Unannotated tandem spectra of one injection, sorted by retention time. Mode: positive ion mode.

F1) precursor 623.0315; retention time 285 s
Peak	Peak m/z	Int.
1	289.9262	58
2	331.9383	63
3	351.9499	109
4	393.9614	182
5	413.9676	120
6	415.9654	101
7	455.9828	151
8	457.9785	61
9	475.9858	166
10	477.9836	330
11	478.9810	37
12	540.0022	863
13	541.0057	129
14	558.0149	319
15	559.0111	36
16	621.4265	121
17	623.0326	999

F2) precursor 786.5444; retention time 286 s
Peak	Peak m/z	Int.
1	80.9856	41
2	115.0363	38
3	117.0530	125
4	122.0594	63
5	124.0508	43
6	175.1059	74
7	186.0985	75
8	244.1457	37
9	291.1974	37
10	389.2386	81
11	447.2887	71
12	505.3341	76
13	563.3737	57
14	621.4166	66
15	663.4539	42
16	679.4579	47
17	737.5024	50
18	786.5444	999

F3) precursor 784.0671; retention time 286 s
Peak	Peak m/z	Int.
1	86.9995	268
2	115.0362	450
3	117.0522	999
4	122.0600	492
5	124.0492	302
6	157.0702	329
7	157.0892	361
8	175.1024	976
9	186.0966	391
10	233.1526	483
11	389.2387	416
12	447.2886	475
13	505.3300	665
14	563.3742	431
15	621.4188	443
16	680.4655	228
17	737.5086	231
18	780.6454	315

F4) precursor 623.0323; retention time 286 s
Peak	Peak m/z	Int.
1	289.9250	63
2	290.9064	42
3	331.9407	83
4	333.9317	45
5	351.9486	84
6	353.9443	60
7	393.9606	207
8	413.9675	66
9	415.9631	117
10	455.9815	118
11	457.9753	44
12	475.9872	173
13	477.9834	343
14	540.0032	926
15	541.0042	107
16	558.0145	217
17	621.4193	146
18	623.0333	999

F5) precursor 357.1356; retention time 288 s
Peak	Peak m/z	Int.
1	89.0178	80
2	121.0610	149
3	142.9042	757
4	144.9036	115
5	150.0662	73
6	160.9181	119
7	171.0916	81
8	173.1023	67
9	181.0509	76
10	189.1352	69
11	249.1803	72
12	275.1780	84
13	354.3594	69
14	355.1400	784
15	355.2699	290
16	357.1335	999

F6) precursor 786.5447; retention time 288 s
Peak	Peak m/z	Int.
1	117.0535	148
2	122.0577	92
3	124.0498	75
4	175.1034	70
5	233.1494	58
6	313.1814	44
7	389.2377	106
8	447.2851	85
9	503.3129	40
10	505.3281	68
11	563.3730	86
12	607.3926	46
13	621.4143	81
14	663.4519	36
15	679.4614	60
16	737.4996	40
17	783.5374	63
18	786.5460	999

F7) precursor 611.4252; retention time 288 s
Peak	Peak m/z	Int.
1	80.9847	14
2	115.0735	37
3	117.0519	15
4	165.0573	8
5	173.1242	71
6	185.1044	17
7	195.0714	8
8	231.1716	19
9	283.2480	12
10	355.0539	9
11	371.2289	17
12	387.2638	8
13	608.3739	17
14	608.5301	148
15	609.2859	8
16	609.3719	61
17	609.5359	41
18	611.4242	999

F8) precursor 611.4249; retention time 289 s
Peak	Peak m/z	Int.
1	115.0731	38
2	117.0517	17
3	173.1236	67
4	174.1265	8
5	329.1437	11
6	369.2462	9
7	371.2285	11
8	429.2708	10
9	607.5161	8
10	608.3805	20
11	608.4538	10
12	608.5265	65
13	609.3376	34
14	609.3678	30
15	609.4188	18
16	609.4649	9
17	609.5364	29
18	611.4241	999

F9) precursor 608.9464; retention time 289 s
Peak	Peak m/z	Int.
1	80.9857	76
2	115.0724	328
3	117.0527	128
4	173.1238	999
5	175.1037	64
6	214.1326	53
7	231.1732	125
8	233.1546	114
9	243.1584	69
10	289.2221	97
11	311.2039	89
12	371.2265	75
13	429.2753	105
14	445.3066	51
15	485.3427	51
16	487.3152	69
17	605.4265	52
18	607.3698	450

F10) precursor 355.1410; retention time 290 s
Peak	Peak m/z	Int.
1	87.0002	102
2	107.0257	51
3	121.0277	49
4	123.0431	72
5	142.9039	999
6	144.9011	54
7	145.0145	55
8	149.0611	60
9	181.0555	71
10	219.0734	48
11	221.0948	73
12	223.0733	60
13	237.0890	97
14	275.1746	69
15	277.1742	53
16	352.3422	153
17	353.1425	58
18	355.1422	974

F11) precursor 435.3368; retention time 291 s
Peak	Peak m/z	Int.
1	98.9417	147
2	101.0193	41
3	123.0769	42
4	124.0490	50
5	131.0330	58
6	144.0131	42
7	180.0781	49
8	221.1992	43
9	234.0917	41
10	263.1061	41
11	267.0988	53
12	323.2047	114
13	345.2664	48
14	355.1450	44
15	433.1930	54
16	433.2487	140
17	433.3283	87
18	435.3381	999

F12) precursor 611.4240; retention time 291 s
Peak	Peak m/z	Int.
1	115.0729	33
2	117.0513	19
3	173.1232	94
4	185.1071	17
5	231.1735	22
6	383.1305	28
7	439.1961	144
8	440.2004	32
9	495.2606	89
10	496.2659	44
11	551.3228	61
12	573.3101	45
13	608.5299	48
14	609.3416	54
15	609.4341	16
16	609.4772	21
17	609.5343	19
18	611.4245	999

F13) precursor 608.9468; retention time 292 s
Peak	Peak m/z	Int.
1	115.0728	233
2	117.0523	213
3	173.1237	757
4	185.1063	107
5	231.1745	247
6	233.1557	108
7	253.1955	110
8	283.2498	105
9	289.2211	136
10	383.1311	259
11	439.1962	999
12	440.1997	287
13	495.2598	679
14	496.2657	176
15	551.3269	479
16	552.3252	130
17	607.3478	107
18	607.4085	178

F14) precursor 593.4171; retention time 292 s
Peak	Peak m/z	Int.
1	83.0388	61
2	124.0482	120
3	124.9824	52
4	147.0443	56
5	157.0555	62
6	225.1988	73
7	245.2047	56
8	309.3105	101
9	310.2938	388
10	311.2944	250
11	327.3244	122
12	369.2857	63
13	495.2674	56
14	590.4417	84
15	591.3403	55
16	591.4172	110
17	591.4633	87
18	593.4185	999

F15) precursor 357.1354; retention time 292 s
Peak	Peak m/z	Int.
1	87.9762	129
2	93.0270	128
3	107.0449	151
4	109.0609	183
5	121.0637	148
6	123.0793	114
7	125.0238	98
8	137.0575	146
9	142.9035	643
10	144.9088	88
11	165.0580	106
12	181.0527	108
13	195.0743	119
14	272.1916	89
15	354.3464	86
16	355.1359	533
17	355.2712	475
18	357.1356	999

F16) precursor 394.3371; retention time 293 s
Peak	Peak m/z	Int.
1	134.0609	128
2	135.0648	15
3	322.2385	56
4	323.2448	44
5	324.2483	10
6	394.3370	999

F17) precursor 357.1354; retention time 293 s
Peak	Peak m/z	Int.
1	109.0613	200
2	119.0494	118
3	121.0295	127
4	123.0397	182
5	130.1229	179
6	142.9059	703
7	186.1577	115
8	209.0529	154
9	227.1070	154
10	298.2921	164
11	299.3002	110
12	300.3055	107
13	311.2783	129
14	354.3588	999
15	355.1385	316
16	355.2688	851
17	355.3672	327
18	357.1348	875

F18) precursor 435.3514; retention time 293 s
Peak	Peak m/z	Int.
1	85.0553	127
2	89.0153	547
3	98.9419	999
4	111.0395	70
5	123.0816	70
6	133.0484	358
7	151.0637	918
8	191.0378	72
9	205.0585	77
10	207.0743	75
11	215.0810	72
12	235.1705	91
13	375.2441	71
14	377.1783	119
15	394.3387	73
16	433.2456	335
17	433.3225	210
18	435.3473	124

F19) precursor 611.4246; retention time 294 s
Peak	Peak m/z	Int.
1	115.0730	95
2	173.1222	139
3	179.0367	100
4	181.0574	115
5	237.0891	112
6	251.1043	119
7	253.0866	124
8	281.1177	101
9	295.0998	107
10	307.1758	117
11	329.1423	221
12	337.1496	135
13	608.5289	456
14	609.3296	362
15	609.4085	135
16	609.4707	225
17	609.5311	134
18	611.4275	999

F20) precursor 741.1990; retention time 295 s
Peak	Peak m/z	Int.
1	149.0116	149
2	167.0250	451
3	225.0197	204
4	239.0734	278
5	281.0333	101
6	284.9924	98
7	299.0453	999
8	300.0462	247
9	301.0437	119
10	341.0037	66
11	344.9638	167
12	355.0582	112
13	359.0164	590
14	360.0176	168
15	361.0158	87
16	415.0280	221
17	416.0295	92
18	429.0783	79

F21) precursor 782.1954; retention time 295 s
Peak	Peak m/z	Int.
1	223.0400	364
2	225.0359	266
3	284.9921	276
4	286.9902	226
5	299.0468	531
6	300.0466	403
7	301.0441	555
8	355.0577	691
9	356.0584	706
10	357.0556	999
11	358.0563	545
12	359.0163	339
13	360.0174	330
14	361.0144	476
15	362.0151	256
16	373.0880	287
17	431.0799	249
18	782.1934	795

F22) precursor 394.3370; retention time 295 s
Peak	Peak m/z	Int.
1	123.0050	36
2	123.0458	34
3	125.0223	37
4	134.0602	176
5	137.0603	32
6	148.0765	41
7	179.0762	24
8	223.0722	28
9	237.0859	35
10	251.0596	24
11	322.2388	159
12	323.2444	59
13	324.2494	24
14	333.1889	30
15	336.1783	26
16	337.1505	26
17	337.2679	33
18	394.3371	999

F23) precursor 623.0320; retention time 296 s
Peak	Peak m/z	Int.
1	289.9276	58
2	290.9101	51
3	331.9391	89
4	351.9491	72
5	353.9433	78
6	393.9595	167
7	413.9673	99
8	415.9652	111
9	455.9815	187
10	457.9792	69
11	475.9884	167
12	477.9857	350
13	540.0038	827
14	541.0089	86
15	558.0137	262
16	621.4236	45
17	621.4596	45
18	623.0319	999

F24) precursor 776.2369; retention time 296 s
Peak	Peak m/z	Int.
1	167.0247	115
2	223.0400	327
3	225.0192	163
4	284.9919	287
5	297.0662	88
6	299.0457	629
7	300.0470	141
8	301.0438	99
9	355.0573	999
10	356.0591	354
11	357.0552	225
12	359.0162	467
13	360.0168	165
14	361.0153	89
15	371.0913	270
16	372.0908	84
17	373.0703	90
18	429.0815	256

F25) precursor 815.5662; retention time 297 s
Peak	Peak m/z	Int.
1	117.0540	119
2	175.1032	86
3	186.0963	84
4	233.1519	99
5	331.1929	36
6	389.2409	60
7	390.2434	31
8	447.2862	124
9	448.2902	40
10	505.3307	45
11	561.3636	34
12	563.3753	64
13	564.3745	39
14	621.4191	58
15	679.4605	53
16	737.5127	50
17	795.5536	42
18	815.5652	999

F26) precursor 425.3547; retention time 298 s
Peak	Peak m/z	Int.
1	71.0383	191
2	81.0244	348
3	85.0564	108
4	109.0243	215
5	123.0074	153
6	127.0369	331
7	155.0381	999
8	156.0433	117
9	165.0238	93
10	177.0585	94
11	181.0512	103
12	183.0333	98
13	237.0883	91
14	295.1343	128
15	351.1656	96
16	385.1687	201
17	423.1924	93
18	423.2274	117

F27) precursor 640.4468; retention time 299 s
Peak	Peak m/z	Int.
1	80.9848	14
2	115.0734	29
3	123.0038	16
4	173.1245	88
5	174.1280	14
6	195.0712	13
7	197.0514	12
8	231.1740	14
9	289.2193	13
10	325.2559	14
11	371.2320	12
12	375.2049	17
13	429.2838	17
14	555.3011	17
15	637.4572	21
16	637.5059	28
17	638.4997	16
18	640.4470	999

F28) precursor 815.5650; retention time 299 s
Peak	Peak m/z	Int.
1	99.0387	51
2	117.0533	144
3	157.0715	56
4	175.1037	102
5	186.0972	166
6	215.1203	58
7	233.1546	69
8	331.1893	66
9	447.2882	95
10	505.3282	116
11	506.3355	48
12	563.3786	168
13	622.4276	48
14	679.4586	102
15	737.5048	125
16	795.5435	50
17	813.6013	62
18	815.5648	999

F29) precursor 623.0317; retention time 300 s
Peak	Peak m/z	Int.
1	331.9380	78
2	333.9347	43
3	351.9460	74
4	353.9428	48
5	373.9519	51
6	393.9605	172
7	413.9690	142
8	415.9624	114
9	455.9837	201
10	457.9743	47
11	475.9891	174
12	477.9849	370
13	478.9860	46
14	540.0021	895
15	541.0057	159
16	558.0132	306
17	621.4624	54
18	623.0318	999

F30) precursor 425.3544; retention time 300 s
Peak	Peak m/z	Int.
1	71.0370	165
2	81.0245	162
3	85.0567	233
4	86.0601	42
5	109.0252	352
6	123.0049	54
7	127.0387	368
8	128.0407	62
9	155.0380	999
10	156.0421	43
11	173.0516	62
12	181.0574	44
13	195.0747	38
14	209.0548	34
15	237.0837	40
16	295.1312	39
17	385.1692	104
18	423.2229	38

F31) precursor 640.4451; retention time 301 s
Peak	Peak m/z	Int.
1	80.9846	10
2	115.0740	49
3	117.0520	17
4	173.1238	54
5	174.1298	16
6	185.1074	14
7	231.1722	20
8	255.1398	13
9	309.2617	14
10	311.2054	10
11	313.1884	10
12	371.2299	31
13	429.2714	13
14	485.3393	10
15	637.4568	17
16	637.5014	36
17	638.4982	14
18	640.4464	999

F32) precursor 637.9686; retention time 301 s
Peak	Peak m/z	Int.
1	115.0731	539
2	117.0514	243
3	133.0508	149
4	173.1240	999
5	185.1073	76
6	231.1725	200
7	233.1523	169
8	325.2612	162
9	329.1430	102
10	369.2505	98
11	427.2920	72
12	429.2778	81
13	601.4390	75
14	621.4219	79
15	634.5458	105
16	635.3690	73
17	635.4460	150
18	635.4840	168

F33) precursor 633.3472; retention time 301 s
Peak	Peak m/z	Int.
1	115.0723	82
2	173.1243	127
3	197.0524	35
4	209.0520	35
5	239.1266	41
6	281.1208	38
7	325.2605	82
8	459.1710	78
9	460.1747	87
10	515.2350	37
11	551.3530	64
12	575.3979	47
13	576.3885	35
14	593.2784	87
15	630.5004	79
16	631.3564	45
17	631.4539	999
18	633.3441	199

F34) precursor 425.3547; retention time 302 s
Peak	Peak m/z	Int.
1	71.0372	103
2	81.0241	308
3	85.0562	259
4	109.0249	381
5	109.0626	35
6	110.0291	37
7	121.0594	27
8	123.0043	40
9	127.0383	349
10	128.0449	46
11	139.0766	58
12	155.0383	999
13	156.0404	82
14	173.0489	30
15	179.0394	28
16	203.1020	107
17	235.1074	30
18	423.3601	24

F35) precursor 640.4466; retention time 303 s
Peak	Peak m/z	Int.
1	115.0735	56
2	117.0560	18
3	173.1226	119
4	174.1279	32
5	231.1738	26
6	237.0867	28
7	309.2669	19
8	325.2656	17
9	326.2631	23
10	327.1901	29
11	331.1095	20
12	375.2014	18
13	399.1641	20
14	429.2751	21
15	638.4520	18
16	638.5014	36
17	638.5607	23
18	640.4464	999

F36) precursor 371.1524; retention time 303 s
Peak	Peak m/z	Int.
1	89.0160	43
2	107.0449	54
3	109.0237	46
4	123.0026	65
5	123.0416	67
6	137.0211	51
7	137.0599	51
8	163.0810	47
9	179.0416	46
10	181.0597	44
11	235.1083	59
12	273.1649	43
13	285.0001	53
14	368.4129	306
15	369.2839	215
16	369.4210	138
17	371.1517	999

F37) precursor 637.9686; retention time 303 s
Peak	Peak m/z	Int.
1	115.0721	833
2	119.0436	155
3	133.0526	291
4	173.1247	999
5	195.0719	236
6	239.1265	256
7	255.1310	148
8	309.2643	327
9	310.2612	152
10	325.2597	275
11	327.1877	291
12	369.2472	182
13	439.3181	230
14	529.3382	176
15	543.3854	169
16	635.3446	169
17	635.4637	455
18	636.4496	171

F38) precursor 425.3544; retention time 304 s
Peak	Peak m/z	Int.
1	71.0376	120
2	79.0067	22
3	81.0241	327
4	82.0278	33
5	85.0565	247
6	86.0598	25
7	109.0249	477
8	110.0278	34
9	127.0383	418
10	128.0428	57
11	155.0381	999
12	156.0412	101
13	173.0511	80

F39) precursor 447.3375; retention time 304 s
Peak	Peak m/z	Int.
1	99.0016	8
2	109.0223	9
3	115.0371	8
4	121.0634	9
5	123.0434	14
6	124.0438	12
7	148.9898	238
8	149.9930	17
9	167.0017	18
10	202.9325	10
11	220.9473	8
12	297.2221	10
13	321.1873	64
14	322.1944	15
15	444.3285	12
16	445.2534	7
17	445.3289	26
18	447.3374	999

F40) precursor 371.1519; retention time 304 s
Peak	Peak m/z	Int.
1	135.0439	39
2	137.0219	44
3	137.0632	34
4	144.0164	38
5	167.0397	34
6	209.0544	45
7	368.4130	221
8	369.2475	42
9	369.2883	57
10	369.4220	139
11	371.1503	999

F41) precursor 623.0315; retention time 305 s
Peak	Peak m/z	Int.
1	245.9177	42
2	289.9257	50
3	311.9323	41
4	331.9376	56
5	351.9473	44
6	353.9438	46
7	393.9605	160
8	413.9662	89
9	415.9655	91
10	455.9832	188
11	457.9769	54
12	475.9879	195
13	477.9841	360
14	540.0022	909
15	541.0017	98
16	558.0145	302
17	559.0157	42
18	623.0322	999

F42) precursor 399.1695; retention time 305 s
Peak	Peak m/z	Int.
1	113.0204	24
2	121.0248	44
3	123.0060	31
4	123.0416	40
5	124.0497	22
6	142.9040	348
7	160.9199	33
8	161.0643	21
9	165.0591	38
10	181.0539	24
11	183.0361	30
12	209.0547	34
13	211.0679	25
14	239.0624	22
15	241.0910	24
16	267.0975	23
17	319.2056	149
18	399.1697	999

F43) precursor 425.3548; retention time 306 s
Peak	Peak m/z	Int.
1	71.0371	148
2	81.0239	370
3	82.0280	35
4	85.0559	166
5	109.0246	450
6	110.0284	44
7	123.0419	24
8	127.0387	350
9	128.0413	43
10	155.0381	999
11	156.0411	48
12	173.0501	41
13	237.0877	20

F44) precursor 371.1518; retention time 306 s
Peak	Peak m/z	Int.
1	97.0605	30
2	113.0195	30
3	119.0468	34
4	123.0062	39
5	123.0446	52
6	151.0779	32
7	183.0317	63
8	237.0904	35
9	337.1107	38
10	368.3827	97
11	368.4121	150
12	369.2816	37
13	369.3828	44
14	369.4261	30
15	371.1528	999

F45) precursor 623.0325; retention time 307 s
Peak	Peak m/z	Int.
1	289.9245	55
2	331.9417	108
3	351.9472	63
4	353.9425	47
5	373.9525	37
6	393.9605	151
7	395.9589	65
8	413.9675	127
9	415.9651	111
10	455.9809	122
11	457.9800	58
12	475.9866	221
13	477.9841	383
14	478.9818	38
15	540.0021	871
16	541.0056	109
17	558.0120	363
18	623.0316	999

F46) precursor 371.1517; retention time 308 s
Peak	Peak m/z	Int.
1	123.0049	55
2	123.0410	58
3	139.0378	65
4	139.0782	57
5	149.1056	50
6	165.0591	67
7	209.0529	61
8	237.0892	56
9	256.2537	51
10	312.3135	75
11	368.3800	303
12	368.4134	264
13	369.2875	174
14	369.3785	144
15	371.1512	999

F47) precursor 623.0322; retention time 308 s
Peak	Peak m/z	Int.
1	289.9253	46
2	291.9230	40
3	331.9394	94
4	351.9475	56
5	353.9414	42
6	393.9619	168
7	413.9692	121
8	415.9638	143
9	455.9795	181
10	457.9735	67
11	475.9876	212
12	477.9835	377
13	540.0029	896
14	541.0037	101
15	558.0165	317
16	623.0317	999

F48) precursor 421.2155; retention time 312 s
Peak	Peak m/z	Int.
1	81.0244	113
2	109.0242	125
3	127.0384	102
4	155.0384	211
5	173.0480	33
6	341.2534	999
7	342.2572	233
8	343.2622	41
9	419.2354	34
10	419.2597	36

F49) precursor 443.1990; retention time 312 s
Peak	Peak m/z	Int.
1	81.0228	17
2	83.0389	18
3	95.0416	17
4	97.0210	16
5	98.9993	16
6	123.0024	16
7	123.0437	19
8	124.0513	18
9	137.0266	16
10	142.9038	200
11	155.0387	17
12	183.0337	22
13	195.0738	26
14	235.1084	17
15	339.2335	22
16	363.2359	91
17	441.2501	17
18	443.1983	999

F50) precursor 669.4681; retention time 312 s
Peak	Peak m/z	Int.
1	115.0727	90
2	173.1249	154
3	231.1766	26
4	237.0890	24
5	239.0759	30
6	299.0483	24
7	313.1039	28
8	355.0572	29
9	356.0598	26
10	543.1844	32
11	599.2538	68
12	600.2607	26
13	655.3152	204
14	656.3249	54
15	666.5794	28
16	667.4984	59
17	667.5826	22
18	669.4671	999

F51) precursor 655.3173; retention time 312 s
Peak	Peak m/z	Int.
1	174.9859	223
2	180.9980	399
3	227.0229	217
4	283.0927	242
5	313.1068	584
6	314.1078	115
7	355.2713	140
8	369.1721	821
9	370.1729	111
10	487.1203	163
11	543.1888	992
12	544.1907	238
13	599.2531	999
14	600.2609	406
15	652.5246	119
16	653.4814	160
17	653.5278	220
18	655.3157	664

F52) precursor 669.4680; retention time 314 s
Peak	Peak m/z	Int.
1	115.0724	96
2	173.1253	105
3	231.1728	69
4	355.0554	50
5	359.0180	46
6	369.2515	27
7	371.2283	35
8	375.1949	28
9	429.0808	55
10	485.3356	26
11	543.1872	43
12	599.2480	80
13	655.3136	115
14	656.3234	59
15	666.5709	59
16	667.4766	31
17	667.5535	47
18	669.4680	999

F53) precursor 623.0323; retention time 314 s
Peak	Peak m/z	Int.
1	269.9203	41
2	289.9261	55
3	331.9402	101
4	351.9442	65
5	353.9395	41
6	393.9597	162
7	395.9603	54
8	413.9700	132
9	415.9646	163
10	455.9799	122
11	457.9782	57
12	475.9910	214
13	477.9838	339
14	540.0048	999
15	541.0099	117
16	558.0118	405
17	559.0177	68
18	623.0328	920

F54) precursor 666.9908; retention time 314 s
Peak	Peak m/z	Int.
1	115.0730	543
2	117.0516	318
3	173.1236	999
4	225.0197	368
5	355.0582	546
6	359.0175	960
7	360.0164	348
8	429.0844	459
9	495.2660	616
10	496.2621	386
11	551.3263	491
12	552.3282	453
13	607.3907	363
14	608.3926	366
15	664.2944	392
16	664.4830	316
17	665.4332	464
18	665.4744	598

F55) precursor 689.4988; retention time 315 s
Peak	Peak m/z	Int.
1	123.0445	67
2	191.0752	40
3	253.0884	38
4	265.0748	41
5	265.1198	39
6	267.1348	40
7	297.2193	58
8	299.0403	74
9	355.0618	37
10	357.0536	41
11	375.2020	53
12	419.2299	50
13	419.2631	39
14	686.4392	592
15	686.5162	108
16	687.4460	216
17	687.5323	127
18	689.5026	999

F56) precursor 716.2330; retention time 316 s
Peak	Peak m/z	Int.
1	167.0250	182
2	223.0407	201
3	225.0204	218
4	237.0569	999
5	238.0546	202
6	284.9928	399
7	285.9926	145
8	299.0471	610
9	355.0579	995
10	356.0580	372
11	357.0559	293
12	359.0180	562
13	360.0170	273
14	361.0127	130
15	371.0893	193
16	373.0730	132
17	419.2334	145
18	429.0811	295

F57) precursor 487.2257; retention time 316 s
Peak	Peak m/z	Int.
1	97.0208	18
2	123.0420	17
3	124.0487	21
4	142.9049	84
5	179.0775	16
6	197.0525	17
7	209.0562	15
8	223.0706	27
9	224.0775	18
10	321.1914	16
11	367.2731	85
12	407.2617	39
13	447.3395	126
14	448.3419	49
15	485.2360	15
16	485.2649	16
17	485.3752	26
18	487.2268	999

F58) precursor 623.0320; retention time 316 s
Peak	Peak m/z	Int.
1	289.9247	47
2	291.9253	46
3	331.9401	137
4	351.9474	94
5	393.9592	131
6	395.9515	44
7	411.9749	44
8	413.9713	97
9	415.9666	121
10	455.9820	183
11	475.9867	148
12	477.9834	391
13	478.9861	50
14	540.0042	820
15	541.0021	65
16	558.0131	303
17	621.4350	64
18	623.0317	999

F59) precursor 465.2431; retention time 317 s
Peak	Peak m/z	Int.
1	124.0507	21
2	385.1761	31
3	385.2814	999
4	386.2864	264
5	387.2905	39
6	463.2540	38

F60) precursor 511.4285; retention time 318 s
Peak	Peak m/z	Int.
1	97.0219	11
2	181.0564	14
3	193.0556	12
4	235.1077	9
5	237.0904	13
6	310.2580	13
7	429.3120	440
8	430.3145	139
9	431.3186	12
10	509.2596	9
11	509.4129	20
12	509.4445	19
13	511.4298	999

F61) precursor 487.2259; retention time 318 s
Peak	Peak m/z	Int.
1	89.0149	62
2	123.0057	89
3	124.0113	43
4	137.0216	77
5	142.9033	144
6	144.0154	42
7	153.0603	72
8	177.0593	54
9	193.0944	47
10	195.0933	48
11	209.0551	75
12	367.2729	72
13	419.3535	55
14	447.3398	328
15	448.3379	106
16	485.2255	87
17	485.3509	60
18	487.2255	999

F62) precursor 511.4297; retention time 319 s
Peak	Peak m/z	Int.
1	282.2604	55
2	283.2628	22
3	310.2650	66
4	429.3112	999
5	430.3129	244
6	431.3212	39
7	509.4176	64
8	511.4297	991

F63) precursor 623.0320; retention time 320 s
Peak	Peak m/z	Int.
1	331.9417	112
2	351.9493	81
3	393.9602	181
4	413.9682	129
5	415.9612	95
6	455.9838	148
7	457.9741	64
8	475.9853	157
9	477.9818	370
10	540.0016	898
11	541.0066	122
12	558.0167	318
13	619.3046	71
14	620.3141	198
15	621.3102	114
16	621.4176	78
17	621.4748	65
18	623.0317	999

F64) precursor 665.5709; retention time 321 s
Peak	Peak m/z	Int.
1	311.2835	11
2	312.2831	12
3	313.2903	13
4	383.1299	11
5	439.1973	21
6	440.2010	16
7	495.2599	87
8	496.2624	30
9	521.4540	10
10	551.3259	47
11	552.3338	19
12	607.3892	24
13	608.3929	23
14	662.5078	29
15	663.3372	209
16	663.4622	33
17	663.5048	27
18	665.5704	999

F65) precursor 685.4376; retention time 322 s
Peak	Peak m/z	Int.
1	123.0045	60
2	163.9752	29
3	181.0569	48
4	223.0721	33
5	237.0854	37
6	323.1335	39
7	369.1773	35
8	517.3657	35
9	605.4245	400
10	606.4310	113
11	607.4265	41
12	625.4750	44
13	682.5018	35
14	682.5452	40
15	683.3582	32
16	683.4272	67
17	683.5501	75
18	685.4402	999

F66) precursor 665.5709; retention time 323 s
Peak	Peak m/z	Int.
1	197.0499	8
2	311.2793	11
3	312.2823	14
4	323.1309	7
5	383.1320	8
6	439.1963	23
7	440.1959	8
8	495.2606	72
9	496.2651	19
10	543.3810	7
11	551.3275	42
12	552.3303	14
13	607.3881	12
14	608.3953	7
15	662.5054	6
16	663.3367	272
17	663.4620	16
18	665.5709	999

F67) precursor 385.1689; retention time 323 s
Peak	Peak m/z	Int.
1	97.0224	43
2	109.0231	38
3	109.0601	55
4	121.0635	48
5	123.0049	47
6	125.0585	42
7	137.0232	55
8	139.0385	34
9	174.0697	34
10	178.0616	35
11	181.0560	44
12	183.0398	39
13	191.0791	34
14	209.0516	67
15	255.0995	102
16	382.3905	49
17	383.1935	60
18	385.1676	999

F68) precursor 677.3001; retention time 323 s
Peak	Peak m/z	Int.
1	133.0519	41
2	177.0849	15
3	195.0721	16
4	327.1855	34
5	378.2886	13
6	409.1641	146
7	410.1707	15
8	471.1233	46
9	495.2613	34
10	551.3257	27
11	607.3967	27
12	621.2347	93
13	622.2365	27
14	663.4589	18
15	674.4993	12
16	675.4127	17
17	675.5164	55
18	677.2991	999

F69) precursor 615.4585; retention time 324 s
Peak	Peak m/z	Int.
1	109.0623	47
2	137.0242	50
3	144.0139	47
4	165.0585	40
5	181.0556	59
6	209.0545	45
7	223.0714	41
8	251.1068	62
9	255.2171	45
10	277.1955	43
11	329.1419	41
12	385.1681	68
13	386.1763	43
14	499.3638	54
15	612.4985	43
16	613.4359	56
17	613.5045	999
18	615.4605	594

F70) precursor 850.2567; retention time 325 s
Peak	Peak m/z	Int.
1	167.0252	92
2	223.0401	216
3	225.0201	86
4	284.9919	210
5	299.0454	420
6	300.0466	98
7	355.0576	999
8	356.0582	328
9	357.0562	190
10	359.0165	379
11	360.0165	127
12	361.0154	78
13	371.0901	327
14	372.0913	113
15	373.0759	84
16	429.0808	219
17	430.0810	89
18	445.1128	92

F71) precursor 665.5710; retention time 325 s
Peak	Peak m/z	Int.
1	136.0263	103
2	137.0298	8
3	311.2782	5
4	312.2845	16
5	313.2879	6
6	383.1293	5
7	439.1958	22
8	495.2625	60
9	496.2655	17
10	551.3259	32
11	552.3303	17
12	607.3900	16
13	608.3989	5
14	662.5032	15
15	663.3377	92
16	663.4625	10
17	663.5092	19
18	665.5699	999

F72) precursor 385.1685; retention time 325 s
Peak	Peak m/z	Int.
1	98.9424	54
2	121.0232	43
3	121.0673	37
4	123.0038	83
5	135.0810	39
6	137.0667	29
7	159.0881	33
8	179.0390	43
9	193.0935	30
10	195.0707	41
11	225.0174	79
12	228.9632	37
13	255.0995	36
14	299.0464	66
15	309.1534	32
16	327.0644	47
17	383.2668	45
18	385.1696	999

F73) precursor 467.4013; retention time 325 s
Peak	Peak m/z	Int.
1	123.0046	11
2	123.0421	6
3	179.0790	7
4	182.1620	6
5	207.0731	6
6	251.0708	6
7	270.3000	6
8	285.1850	12
9	293.1537	6
10	299.0497	7
11	301.0451	12
12	302.0450	6
13	335.1696	7
14	385.1679	81
15	386.1677	6
16	465.2219	12
17	465.2725	7
18	467.4018	999

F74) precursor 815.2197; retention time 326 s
Peak	Peak m/z	Int.
1	149.0120	149
2	167.0252	446
3	221.0608	97
4	225.0194	255
5	239.0733	675
6	284.9916	383
7	299.0447	891
8	300.0452	229
9	301.0429	140
10	344.9639	155
11	355.0575	999
12	356.0572	385
13	357.0563	241
14	359.0160	334
15	360.0155	106
16	373.0684	104
17	415.0267	185
18	418.9884	114

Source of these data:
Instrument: impact HD
Study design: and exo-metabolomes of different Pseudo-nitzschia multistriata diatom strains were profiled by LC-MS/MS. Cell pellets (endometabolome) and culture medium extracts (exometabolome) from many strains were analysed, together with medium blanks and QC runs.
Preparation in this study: Cells dried and extracted with methanol; supernatants extracted by C18 solid phase extraction and eluted with methanol. UPLC Kinetex C18 column, Bruker Maxis Impact Q-TOF, ESI positive mode.
This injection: extract: methanol; C18 solid phase extraction; material: culture supernatant (exometabolome); run type: medium control
Study: Pseudo-nitzschia multistriata
Tags: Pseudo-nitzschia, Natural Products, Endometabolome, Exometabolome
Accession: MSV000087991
